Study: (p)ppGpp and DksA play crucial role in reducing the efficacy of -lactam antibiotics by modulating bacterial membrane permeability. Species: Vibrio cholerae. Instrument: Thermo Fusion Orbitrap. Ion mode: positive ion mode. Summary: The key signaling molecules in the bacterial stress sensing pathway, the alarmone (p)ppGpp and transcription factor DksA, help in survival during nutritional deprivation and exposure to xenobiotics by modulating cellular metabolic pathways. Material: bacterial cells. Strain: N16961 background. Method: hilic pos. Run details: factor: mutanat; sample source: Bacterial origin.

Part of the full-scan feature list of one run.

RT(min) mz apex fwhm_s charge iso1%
16.57 284.7795 5.6e3 114 - -
16.66 227.2006 8.4e3 89 - -
16.66 162.0761 6.2e3 188 - -
16.66 280.9496 5.7e3 9 - -
16.75 345.0871 6.4e3 300 - -
16.81 127.0867 5.7e3 59 - -
16.81 315.2531 5.5e3 89 - -
16.87 247.2268 2.5e4 749 - -
16.87 170.1176 5.7e3 80 - -
16.90 124.0244 7.8e3 78 - -
16.93 158.9965 1.3e4 222 - -
16.93 269.2112 8.3e3 243 - -
16.96 153.0910 7.2e3 51 - -
17.05 158.0125 5.9e4 359 - -
17.05 195.1228 1.0e4 21 - -
17.05 132.0656 9.6e3 595 - -
17.05 137.1074 6.8e3 139 - -
17.07 368.7224 5.4e3 140 - -
17.10 334.8646 5.2e3 149 - -
17.13 274.2459 5.3e3 16 - -
17.13 376.7879 5.3e3 119 - -
17.19 262.9780 5.6e3 273 - -
17.22 538.1628 6.1e3 11 - -
17.25 366.7307 6.0e3 179 - -
17.25 467.1407 5.9e3 128 - -
17.25 328.7355 5.5e3 30 - -
17.28 200.1281 7.3e3 99 - -
17.31 215.1642 9.5e3 259 - -
17.31 118.0686 7.6e3 176 - -
17.31 226.1590 7.4e3 351 - -
17.31 179.1278 5.4e3 14 - -
17.34 546.6532 6.4e3 30 - -
17.34 236.1129 6.4e3 130 - -
17.40 141.1638 1.8e4 761 - -
17.43 177.1122 5.3e3 257 - -
17.46 139.0754 1.5e4 272 - -
17.46 234.1336 9.9e3 469 - -
17.46 269.2476 6.1e3 188 - -
17.46 87.0442 6.1e3 277 - -
17.49 424.6969 6.7e3 142 - -
17.52 176.0230 1.2e4 256 - -
17.52 368.8621 6.9e3 378 - -
17.52 392.6577 5.6e3 188 - -
17.55 323.2986 6.6e3 144 - -
17.58 183.1016 7.3e3 245 - -
17.58 123.0846 5.8e3 179 - -
17.61 217.1071 2.5e4 561 - -
17.61 371.1013 1.5e4 119 - -
17.61 185.1536 9.9e3 82 - -
17.61 183.1380 6.6e3 202 - -
17.64 137.0458 2.8e4 7 - -
17.64 84.0445 6.3e3 121 - -
17.64 176.0925 5.2e3 179 - -
17.67 263.2494 9.7e3 227 - -
17.70 94.9297 5.6e4 84 - -
17.70 444.4050 7.1e3 66 - -
17.70 484.0762 6.4e3 172 - -
17.73 484.6529 5.3e3 55 - -
17.75 116.9860 7.0e3 185 - -
17.75 173.1172 6.3e3 238 - -
17.78 448.1168 6.4e3 20 - -
17.78 315.2121 5.6e3 36 - -
17.78 115.0885 5.4e3 295 - -
17.81 446.1194 3.1e4 238 - -
17.81 200.1726 1.3e4 174 - -
17.81 280.2759 6.2e3 59 - -
17.81 168.1231 5.6e3 224 - -
17.81 200.1839 5.4e3 18 - -
17.84 183.0615 1.3e4 275 - -
17.84 72.0445 6.4e3 92 - -
17.84 225.1849 5.7e3 78 - -
17.87 209.1536 6.6e3 146 - -
17.90 81.0700 1.3e4 215 - -
17.93 184.0455 2.4e4 341 - -
17.93 75.0918 1.1e4 117 - -
17.93 217.2162 9.2e3 128 - -
17.93 306.2640 7.3e3 98 - -
17.96 138.9195 9.4e3 101 - -
17.96 289.1412 5.4e3 112 - -
17.99 278.9518 1.4e4 287 - -
17.99 116.0166 1.4e4 399 - -
17.99 169.1223 9.3e3 211 - -
17.99 358.9802 5.7e3 12 - -
18.02 255.2319 1.2e4 291 - -
18.02 256.1908 5.8e3 208 - -
18.05 447.1166 2.4e4 224 - -
18.05 394.3470 7.2e3 240 - -
18.05 128.1071 5.5e3 140 - -
18.08 136.0216 3.3e4 433 - -
18.11 137.1325 3.8e4 293 - -
18.11 305.2516 2.1e4 303 - -
18.11 241.2162 1.1e4 263 - -
18.11 326.8515 5.6e3 75 - -
18.11 98.0602 5.3e3 80 - -
18.14 113.0710 8.3e3 144 - -
18.14 118.0944 7.0e3 130 - -
18.14 201.1485 5.9e3 69 - -
18.14 286.7766 5.4e3 57 - -
18.17 348.3109 6.3e3 185 - -
18.20 195.0877 6.4e3 135 - -
18.23 109.1013 7.3e3 208 - -
18.23 253.1799 5.2e3 112 - -
18.26 219.0176 1.2e4 233 - -
18.26 141.0911 8.4e3 222 - -
18.26 204.1231 5.7e3 52 - -
18.26 253.2163 5.2e3 98 - -
18.29 234.2428 1.5e4 174 - -
18.29 170.0964 1.3e4 192 - -
18.29 133.0860 1.2e4 225 - -
18.29 136.0758 9.8e3 231 - -
18.29 684.2030 6.1e3 89 - -
18.32 79.0214 5.0e4 211 - -
18.32 420.3191 3.6e4 653 - -
18.32 288.2250 1.5e4 206 - -
18.32 115.0755 1.2e4 312 - -
18.32 159.1128 1.1e4 407 - -
18.32 125.0962 9.8e3 213 - -
18.32 221.1536 9.0e3 256 - -
18.32 331.2844 7.5e3 185 - -
18.35 153.1274 2.2e4 240 - -
18.35 177.0071 1.7e4 275 - -
18.35 155.1067 1.1e4 137 - -
18.35 111.0805 9.0e3 162 - -
18.35 272.2585 6.7e3 55 - -
18.35 219.1744 6.6e3 204 - -
18.35 126.0550 5.9e3 279 - -
18.35 171.1016 5.9e3 103 - -
18.38 140.1152 1.4e4 209 - -
18.38 152.1282 1.2e4 273 - -
18.38 207.1744 9.7e3 215 - -
18.38 151.1118 8.4e3 179 - -
18.38 127.1118 7.5e3 254 - -
18.41 465.1426 6.5e4 263 - -
18.41 171.1380 1.8e4 186 - -
18.41 112.0758 7.9e3 241 - -
18.41 122.0601 6.7e3 105 - -
18.41 195.9771 5.2e3 41 - -
18.44 73.0649 1.1e4 124 - -
18.44 195.1226 1.0e4 7 - -
18.44 217.1798 6.1e3 68 - -
18.44 145.0972 5.4e3 91 - -
18.44 125.0427 5.3e3 32 - -
18.44 458.6289 5.3e3 45 - -
18.47 79.0214 4.3e4 62 - -
18.47 109.0761 1.7e4 307 - -
18.47 143.1067 1.4e4 162 - -
18.47 374.6860 5.2e3 30 - -
18.50 287.2217 7.4e4 365 - -
18.50 197.1536 8.8e3 195 - -
18.50 213.1849 8.4e3 155 - -
18.50 134.0813 7.8e3 67 - -
18.50 283.2632 6.5e3 236 - -
18.50 129.0911 6.1e3 59 - -
18.50 95.0605 6.0e3 179 - -
18.50 170.1176 5.7e3 112 - -
18.50 320.8401 5.7e3 34 - -
18.53 466.1486 8.6e3 71 - -
18.53 83.0857 7.7e3 32 - -
18.53 160.0455 6.6e3 375 - -
18.53 163.0390 6.0e3 137 - -
18.53 434.7465 5.3e3 12 - -
18.56 195.1228 1.1e4 20 - -
18.56 448.1169 7.3e3 36 - -
18.59 199.1693 7.1e4 358 - -
18.59 185.1172 7.8e3 183 - -
18.59 334.7903 5.6e3 121 - -
18.62 466.1396 2.6e4 222 - -
18.62 309.2466 5.8e3 78 - -
18.62 274.2459 5.7e3 28 - -
18.64 94.9297 5.7e4 62 - -
18.64 429.0890 8.9e3 158 - -
18.64 127.0754 7.5e3 140 - -
18.64 188.1281 7.2e3 76 - -
18.64 211.1693 5.9e3 396 - -
18.67 124.0394 4.5e4 680 - -
18.67 146.0812 1.1e4 504 - -
18.67 262.9780 6.2e3 64 - -
18.67 179.1278 5.2e3 39 - -
18.70 218.0336 1.4e4 275 - -
18.70 332.8110 6.5e3 59 - -
18.70 358.9801 6.2e3 32 - -
18.70 106.0864 5.2e3 62 - -
18.73 174.1601 6.9e4 91 1 12
18.76 202.0561 7.3e3 25 - -
18.82 611.1850 5.4e3 46 - -
18.85 75.0554 8.3e3 261 - -
18.85 102.0551 7.7e3 51 - -
18.85 458.6290 5.9e3 14 - -
18.85 201.1485 5.7e3 55 - -
18.88 111.1169 2.2e4 273 - -
18.88 217.0496 6.3e3 128 - -
18.88 345.0871 5.6e3 35 - -
18.91 483.0760 1.8e4 385 - -
18.91 180.1594 1.3e4 694 - -
18.94 158.0125 4.7e4 34 - -
18.94 195.1228 1.4e4 16 - -
18.94 318.8427 9.7e3 69 - -
18.94 584.6095 5.5e3 21 - -
18.97 123.0554 3.8e4 673 - -
18.97 104.0707 1.1e4 376 - -
18.97 155.1431 8.7e3 41 - -
18.97 201.0264 7.0e3 117 - -
18.97 185.1172 5.7e3 46 - -
19.00 110.0601 5.6e3 53 - -
19.00 368.7225 5.2e3 34 - -
19.03 294.1781 5.4e3 21 - -
19.03 372.8300 5.2e3 48 - -
19.06 392.2879 5.5e3 39 - -
19.09 239.2006 5.3e3 35 - -
19.15 320.8401 5.8e3 9 - -
19.18 195.1228 9.5e3 9 - -
19.21 297.2173 2.4e4 540 - -
19.21 86.0602 8.2e3 195 - -
19.27 118.0864 2.0e4 765 - -
19.27 157.0860 5.5e3 98 - -
19.30 139.0503 1.1e4 426 - -
19.30 114.0663 7.6e3 62 - -
19.32 271.2268 1.3e4 360 - -
19.32 272.2221 9.3e3 18 - -
19.32 95.0605 5.2e3 16 - -
19.35 295.2269 8.4e3 12 - -
19.35 167.1067 8.0e3 208 - -
19.35 281.2475 6.6e3 9 - -
19.38 131.0816 2.1e4 742 - -
19.38 440.2678 7.9e3 7 - -
19.38 142.0863 5.4e3 21 - -
19.38 123.0846 5.3e3 9 - -
19.41 299.2582 2.1e4 11 - -
19.41 373.1212 1.4e4 7 - -
19.41 375.0794 1.2e4 7 - -
19.41 337.2141 9.2e3 7 - -
19.41 460.2940 8.3e3 7 - -
19.41 268.1040 6.8e3 14 - -
19.44 389.0951 4.3e4 9 1 22
19.44 403.1108 3.5e4 7 - -
19.44 166.0863 1.4e4 181 - -
19.44 226.1802 1.2e4 36 - -
19.44 463.0276 9.4e3 7 - -
19.44 124.0870 6.1e3 46 - -
19.47 136.1050 1.1e4 156 - -
19.50 194.1176 4.4e4 774 - -
19.50 173.0823 8.2e3 14 - -
19.53 332.1623 4.1e4 12 1 30
19.53 331.0022 7.0e3 9 - -
19.56 484.2542 6.8e4 9 1 24
19.56 644.4944 5.0e4 9 1 37
19.56 169.1336 4.2e4 21 - -
19.56 688.5205 3.6e4 7 1 32
19.56 572.4369 2.8e4 7 - -
19.56 329.0052 2.6e4 14 - -
19.56 528.4108 2.3e4 9 - -
19.56 732.5468 2.1e4 9 - -
19.56 790.5886 2.1e4 9 - -
19.56 818.3593 2.1e4 9 - -
19.56 616.4634 1.9e4 12 - -
19.56 194.1540 1.7e4 16 - -
19.56 228.1958 1.6e4 12 - -
19.56 776.5730 1.3e4 7 - -
19.56 176.0932 1.3e4 28 - -
19.56 704.5156 1.2e4 7 - -
19.56 498.4002 1.0e4 7 - -
19.56 212.1645 9.9e3 25 - -
19.56 332.2796 9.8e3 11 - -
19.56 310.2013 8.2e3 9 - -
19.56 314.2690 7.3e3 18 - -
19.56 294.2064 6.2e3 20 - -
19.56 194.1035 5.7e3 20 - -
19.59 343.2956 8.1e4 7 1 17
19.59 556.4420 8.0e4 9 1 31
19.59 468.3897 7.8e4 9 1 27
19.59 658.5101 7.8e4 7 1 38
19.59 584.4734 6.6e4 9 1 38
19.59 600.4682 5.8e4 7 1 34
19.59 424.3633 5.6e4 9 - -
19.59 702.5363 5.3e4 7 1 43
19.59 432.2382 5.2e4 12 1 28
19.59 628.4996 4.8e4 9 1 33
19.59 546.4002 4.0e4 7 - -
19.59 672.5259 3.8e4 9 1 42
19.59 590.4264 3.7e4 7 - -
19.59 746.5626 3.3e4 9 1 38
19.59 415.2117 3.1e4 11 1 30
19.59 634.4526 3.0e4 7 1 41
19.59 716.5517 2.7e4 9 - -
19.59 346.2773 2.5e4 9 - -
19.59 238.1801 2.5e4 11 - -
19.59 327.0082 2.3e4 14 - -
19.59 484.3846 2.2e4 7 - -
19.59 678.4789 2.1e4 9 - -
19.59 591.3872 2.0e4 7 - -
19.59 209.1648 1.9e4 11 - -
19.59 278.1751 1.9e4 9 - -
19.59 396.3320 1.9e4 7 - -
19.59 503.3345 1.8e4 7 - -
19.59 722.5050 1.8e4 7 - -
19.59 576.4106 1.6e4 7 - -
19.59 547.3609 1.6e4 7 - -
19.59 620.4373 1.5e4 11 - -
19.59 267.1720 1.3e4 11 - -
19.59 403.2327 1.2e4 11 - -
19.59 517.3502 1.2e4 9 - -
19.59 330.2640 1.2e4 12 - -
19.59 502.2437 1.1e4 7 - -
19.59 288.2534 1.1e4 16 - -
19.59 766.5315 1.1e4 9 - -
19.59 577.3712 1.0e4 12 - -
19.59 454.3742 9.6e3 7 - -
19.59 351.3300 7.7e3 20 - -
19.59 394.2897 7.2e3 14 - -
19.62 496.4209 8.0e4 7 1 33
19.62 452.3946 6.8e4 9 1 25
19.62 293.1748 5.2e4 11 1 18
19.62 394.3529 5.1e4 9 1 33
19.62 205.0859 4.7e4 11 - -
19.62 371.3266 3.7e4 7 - -
19.62 473.2648 3.6e4 9 - -
19.62 408.3685 3.3e4 11 - -
19.62 502.3739 3.3e4 9 - -
19.62 380.3371 3.0e4 9 - -
19.62 307.1904 3.0e4 11 - -
19.62 208.1696 2.5e4 12 - -
19.62 458.3476 1.9e4 9 - -
19.62 364.3422 1.8e4 14 - -
19.62 210.1852 1.7e4 11 - -
19.62 428.3373 1.6e4 11 - -
19.62 306.3004 1.5e4 67 - -
19.62 272.2584 1.4e4 9 - -
19.62 223.0965 1.4e4 18 - -
19.62 399.3582 1.4e4 7 - -
19.62 237.1962 1.3e4 14 - -
19.62 331.1306 1.3e4 9 - -
19.62 458.3843 1.3e4 9 - -
19.62 459.3083 1.2e4 7 - -
19.62 313.1435 1.1e4 7 - -
19.62 316.2847 1.1e4 11 - -
19.62 320.3160 1.0e4 27 - -
19.62 303.2895 8.7e3 25 - -
19.62 561.3765 8.2e3 7 - -
19.62 286.2377 7.5e3 103 - -
19.65 353.0787 3.8e4 9 - -
19.65 332.1493 3.7e4 11 - -
19.65 315.1227 3.6e4 11 - -
19.65 343.1541 3.5e4 9 - -
19.65 149.0598 3.3e4 11 - -
19.65 163.0754 2.8e4 9 - -
19.65 701.0054 2.4e4 7 - -
19.65 318.2065 2.0e4 7 - -
19.65 360.1806 2.0e4 9 - -
19.65 507.2281 1.9e4 7 - -
19.65 699.0065 1.8e4 7 - -
19.65 352.3211 1.7e4 12 - -
19.65 381.1100 1.6e4 9 - -
19.65 335.0142 1.5e4 5 - -
19.65 402.9556 1.3e4 11 - -
19.65 404.9556 1.3e4 12 - -
19.65 300.2898 1.3e4 12 - -
19.65 322.1802 8.1e3 7 - -
19.65 281.0811 7.4e3 7 - -
19.65 310.3105 6.9e3 48 - -
19.65 347.3157 5.7e3 12 - -
19.68 356.3524 7.5e4 14 1 23
19.68 338.3418 6.2e4 16 1 21
19.68 367.2381 6.2e4 11 1 20
19.68 251.9811 5.6e4 14 - -
19.68 384.3473 5.4e4 16 1 21
19.68 394.3083 3.8e4 18 1 27
19.68 388.3422 3.1e4 21 1 31
19.68 414.4055 2.9e4 18 - -
19.68 422.3032 2.5e4 12 - -
19.68 442.4004 2.2e4 14 1 24
19.68 150.1125 2.1e4 140 - -
19.68 253.9795 2.1e4 18 - -
19.68 88.0217 1.2e4 9 - -
19.68 425.3051 1.2e4 11 - -
19.68 148.0250 1.1e4 12 - -
19.68 457.2716 9.7e3 18 - -
19.68 298.0575 9.6e3 9 - -
19.71 429.2403 3.6e4 18 1 36
19.71 409.2716 3.3e4 14 1 22
19.71 125.1074 3.1e4 20 - -
19.71 362.9742 1.3e4 12 - -
19.71 98.0714 1.1e4 50 - -
19.71 224.1070 8.7e3 9 - -
19.71 641.4449 7.4e3 11 - -
19.71 276.2534 7.1e3 62 - -
19.71 416.3736 6.5e3 16 - -
19.71 311.1643 5.9e3 9 - -
19.74 191.1040 1.6e4 39 - -
19.74 235.1230 1.2e4 9 - -
19.74 399.3471 7.9e3 18 - -
19.74 426.6943 7.9e3 103 - -
19.74 339.2068 7.2e3 7 - -
19.74 384.7721 6.3e3 16 - -
19.74 221.1384 6.1e3 9 - -
19.74 372.8300 5.5e3 21 - -
19.74 562.6274 5.5e3 7 - -
19.77 174.1601 7.7e4 92 - -
19.77 531.4080 3.2e4 18 1 37
19.77 427.3784 1.6e4 28 1 35
19.77 447.3470 1.1e4 16 - -
